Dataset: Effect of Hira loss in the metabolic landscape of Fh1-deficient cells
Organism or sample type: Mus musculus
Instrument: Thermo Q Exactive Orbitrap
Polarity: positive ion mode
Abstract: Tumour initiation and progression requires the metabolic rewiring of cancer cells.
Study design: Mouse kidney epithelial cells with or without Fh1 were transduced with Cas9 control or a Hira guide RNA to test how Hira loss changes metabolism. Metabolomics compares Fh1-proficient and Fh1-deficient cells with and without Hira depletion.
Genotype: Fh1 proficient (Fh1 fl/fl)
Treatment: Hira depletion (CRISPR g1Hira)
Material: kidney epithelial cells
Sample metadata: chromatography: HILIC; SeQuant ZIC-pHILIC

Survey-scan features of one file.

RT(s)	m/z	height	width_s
252	86.096	4.3e7	6
252	112.087	5.1e6	31
256	118.086	3.5e8	16
256	514.312	4.1e6	43
259	86.096	7.8e7	7
259	133.032	5.8e6	8
259	132.106	3.0e6	10
259	132.097	3.0e6	9
262	86.096	7.7e7	5
262	189.087	6.9e6	21
262	343.189	3.4e6	20
264	124.087	4.5e6	9
269	83.060	7.4e6	9
269	112.087	5.9e6	12
270	104.071	5.6e6	15
271	83.060	7.8e6	12
274	150.058	4.1e8	16
274	133.032	7.7e7	15
274	151.062	2.3e7	16
277	104.053	1.7e7	16
277	361.145	4.6e6	17
278	135.027	3.6e6	14
278	150.063	3.5e6	13
279	423.182	4.1e6	89
281	83.060	7.6e6	34
282	124.087	5.2e6	19
287	143.081	6.9e6	23
288	171.113	2.6e7	277
288	166.097	8.3e6	190
288	123.055	3.9e6	46
288	125.071	3.5e6	47
292	188.071	3.8e7	16
293	416.184	5.7e6	19
294	205.097	5.9e7	16
296	104.071	6.6e6	23
305	104.071	7.5e6	11
305	143.081	5.4e6	64
316	95.060	4.3e6	32
318	104.071	8.3e6	12
318	83.060	7.6e6	19
322	95.060	4.3e6	24
323	112.087	6.8e6	60
325	101.071	1.6e7	75
326	72.081	1.8e7	7
327	194.084	9.0e6	158
329	80.131	8.0e6	6
332	500.296	3.6e6	26
335	159.113	3.9e6	21
336	118.086	2.8e8	19
336	72.081	3.2e7	10
336	83.060	8.8e6	10
337	126.136	8.3e7	17
337	80.131	1.4e7	12
337	104.071	6.4e6	14
341	72.081	2.4e7	6
343	80.131	1.3e7	7
344	112.087	6.3e6	26
344	244.094	5.2e6	27
346	117.074	1.1e7	6
347	104.071	4.4e6	8
348	70.065	5.4e6	9
349	117.074	1.5e7	6
353	101.071	1.9e7	33
353	83.060	9.2e6	19
353	116.066	3.3e6	7
353	90.091	3.1e6	52
354	112.087	5.4e6	15
355	70.065	1.5e7	12
356	116.071	6.2e8	9
358	116.066	4.8e6	14
362	83.060	6.9e6	3
363	116.071	1.2e9	7
364	70.065	1.9e7	17
364	83.060	7.8e6	8
364	157.097	6.5e6	26
364	117.067	4.3e6	20
365	116.074	6.6e6	12
368	116.071	1.1e9	5
368	112.087	4.3e6	5
369	327.158	1.8e7	40
369	83.060	7.7e6	7
369	95.060	3.1e6	7
369	498.280	2.8e6	29
375	112.087	5.6e6	8
377	101.071	1.7e7	59
378	70.065	8.3e6	7
380	70.065	4.6e6	5
385	95.060	4.0e6	36
386	112.087	6.5e6	26
389	104.071	6.1e6	9
390	122.081	3.3e6	5
390	146.081	2.9e6	16
391	170.092	1.5e7	50
391	124.087	6.8e6	69
391	143.081	6.6e6	33
403	333.168	9.2e6	15
404	122.081	1.0e7	20
404	83.060	7.6e6	6
404	423.182	6.2e6	30
404	125.071	3.5e6	116
406	112.087	5.5e6	27
407	123.044	2.9e6	8
411	95.060	3.2e6	22
412	143.081	4.6e6	14
412	445.164	3.0e6	27
413	124.087	6.5e6	43
413	212.105	3.0e6	52
417	234.077	1.2e7	29
417	116.070	4.6e6	20
417	393.168	3.5e6	23
421	123.044	7.6e6	25
421	147.044	3.7e6	21
422	182.081	1.6e8	25
422	162.112	6.3e7	23
422	165.054	2.6e7	25
422	136.076	2.0e7	17
422	83.060	1.0e7	12
422	104.070	5.6e6	17
422	79.021	3.2e6	15
422	383.217	3.0e6	53
423	119.049	4.1e6	27
434	146.117	1.2e7	21
469	340.046	3.2e6	33
470	713.065	2.0e7	37
470	711.068	1.7e7	36
470	717.059	8.8e6	37
470	709.071	8.6e6	37
470	446.053	4.0e6	35
470	499.056	3.9e6	38
470	338.049	3.9e6	35
470	444.056	3.3e6	33
470	497.059	3.1e6	37
470	501.053	3.0e6	37
474	101.071	1.2e7	7
477	83.060	1.1e7	49
477	112.087	1.0e7	6
477	124.087	6.8e6	17
477	95.060	6.6e6	5
477	143.081	5.6e6	67
477	79.021	3.7e6	19
477	170.092	3.5e6	44
477	125.071	3.3e6	22
477	90.091	3.0e6	29
477	88.076	2.8e6	7
478	175.108	1.2e7	12
478	104.070	1.1e7	12
480	198.089	1.0e7	24
480	166.053	3.8e6	13
481	95.060	4.1e6	7
487	95.060	4.9e6	8
497	95.060	5.0e6	8
499	247.128	3.1e6	12
501	188.103	3.0e6	16
502	124.087	5.7e6	28
502	315.158	4.8e6	39
502	382.200	2.9e6	36
506	104.070	1.7e7	28
507	171.113	3.0e7	68
507	112.087	8.2e6	21
507	95.060	5.0e6	13
508	120.065	7.1e6	7
510	101.071	1.5e7	10
510	275.134	3.9e6	17
512	102.055	3.0e6	5
515	212.095	6.8e8	67
515	234.077	5.7e7	38
515	445.164	1.4e7	39
515	194.084	1.4e7	64
515	423.182	1.3e7	58
515	116.070	1.0e7	5
515	250.051	6.7e6	36
515	146.165	5.3e6	24
515	186.124	4.4e6	111
515	182.081	3.8e6	5
515	118.086	2.9e6	6
516	74.060	1.3e7	6
519	331.152	3.2e6	17
520	212.087	3.6e6	53
521	83.060	7.0e6	12
522	120.065	3.1e8	14
522	74.060	2.1e7	6
522	95.060	4.7e6	12
522	214.098	4.5e6	69
523	102.055	3.0e7	13
525	102.055	3.3e7	13
527	112.087	9.4e6	25
527	83.060	9.2e6	9
528	101.071	1.6e7	20
528	104.070	1.2e7	25
528	116.070	6.7e6	5
528	212.084	3.8e6	67
529	280.091	1.5e7	18
530	212.103	3.2e6	29
533	90.055	3.8e6	3
535	343.153	4.8e6	8
536	132.066	4.7e7	9
536	349.117	8.1e6	12
537	446.158	4.8e6	25
539	167.048	5.0e6	12
540	126.022	9.3e7	12
